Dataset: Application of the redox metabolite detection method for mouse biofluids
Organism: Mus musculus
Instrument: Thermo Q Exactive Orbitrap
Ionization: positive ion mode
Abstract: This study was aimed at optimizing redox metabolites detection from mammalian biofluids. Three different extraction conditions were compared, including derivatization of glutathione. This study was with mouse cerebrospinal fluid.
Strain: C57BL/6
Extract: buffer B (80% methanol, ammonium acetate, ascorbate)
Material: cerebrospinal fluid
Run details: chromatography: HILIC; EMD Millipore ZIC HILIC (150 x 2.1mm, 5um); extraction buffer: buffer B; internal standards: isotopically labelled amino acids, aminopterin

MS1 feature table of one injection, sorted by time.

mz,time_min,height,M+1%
136.076,0.14,2.7e4,-
185.117,0.17,3.0e4,-
769.708,0.17,2.4e4,-
370.147,0.19,2.5e4,-
520.485,0.22,2.8e4,-
629.553,0.22,2.5e4,-
654.564,0.24,2.8e4,-
127.087,0.27,2.7e4,-
214.984,0.27,2.5e4,-
120.044,0.32,3.5e4,-
344.891,0.32,3.0e4,-
362.369,0.32,2.9e4,-
203.143,0.32,2.9e4,-
205.137,0.34,3.9e4,-
175.112,0.34,3.1e4,-
477.325,0.34,3.0e4,-
223.063,0.34,2.5e4,-
274.910,0.37,3.4e4,-
160.120,0.39,3.0e4,-
872.766,0.39,2.7e4,-
136.112,0.39,2.5e4,-
189.148,0.42,2.6e4,-
130.086,0.44,4.1e4,-
226.097,0.44,3.6e4,-
410.186,0.44,3.3e4,-
168.123,0.44,2.7e4,-
118.086,0.44,2.6e4,-
781.708,0.44,2.1e4,-
432.237,0.47,3.0e4,-
369.351,0.47,2.9e4,-
138.091,0.47,2.8e4,-
405.299,0.47,2.6e4,-
378.260,0.47,2.4e4,-
84.044,0.47,2.3e4,-
713.646,0.49,2.8e4,-
200.201,0.49,2.4e4,-
131.118,0.49,2.2e4,-
682.596,0.52,3.4e4,-
127.075,0.52,3.1e4,-
333.299,0.52,2.6e4,-
279.180,0.52,2.1e4,-
164.136,0.52,2.0e4,-
193.122,0.54,2.9e4,-
291.252,0.54,2.5e4,-
657.584,0.57,3.0e4,-
892.828,0.57,2.4e4,-
510.311,0.59,4.4e4,-
173.119,0.59,4.0e4,-
866.811,0.59,3.1e4,-
629.553,0.59,3.1e4,-
285.200,0.59,3.0e4,-
185.153,0.62,2.8e4,-
278.247,0.62,2.0e4,-
143.118,0.64,2.4e4,-
172.097,0.64,2.4e4,-
332.999,0.69,3.2e4,-
413.340,0.69,2.9e4,-
136.076,0.69,2.0e4,-
477.324,0.72,2.1e4,-
87.044,0.72,1.9e4,-
445.120,0.77,2.4e4,-
116.071,0.77,1.9e4,-
252.159,0.79,1.9e4,-
172.141,0.82,2.6e4,-
164.067,0.84,3.7e4,-
185.117,0.84,3.6e4,-
629.552,0.84,3.1e4,-
404.235,0.84,2.3e4,-
892.828,0.87,2.3e4,-
138.055,0.87,2.1e4,-
196.126,0.87,1.8e4,-
369.351,0.89,2.7e4,-
411.178,0.89,2.2e4,-
392.167,0.92,2.0e4,-
205.137,0.95,2.5e4,-
439.382,0.95,2.1e4,-
713.647,0.97,2.6e4,-
180.159,0.97,2.4e4,-
832.238,0.97,2.4e4,-
483.408,0.97,2.3e4,-
111.055,0.97,2.2e4,-
229.199,0.97,1.8e4,-
278.268,1.00,2.7e4,-
355.284,1.02,3.0e4,-
197.153,1.02,2.5e4,-
116.016,1.02,2.5e4,-
203.143,1.02,2.4e4,-
136.076,1.02,2.2e4,-
417.376,1.02,2.2e4,-
759.220,1.02,2.2e4,-
211.169,1.05,3.9e4,-
839.785,1.05,3.6e4,-
898.782,1.05,3.0e4,-
358.979,1.05,3.0e4,-
764.673,1.05,2.7e4,-
87.044,1.05,2.6e4,-
128.071,1.05,2.4e4,-
251.070,1.05,2.3e4,-
535.264,1.05,2.3e4,-
300.201,1.05,2.3e4,-
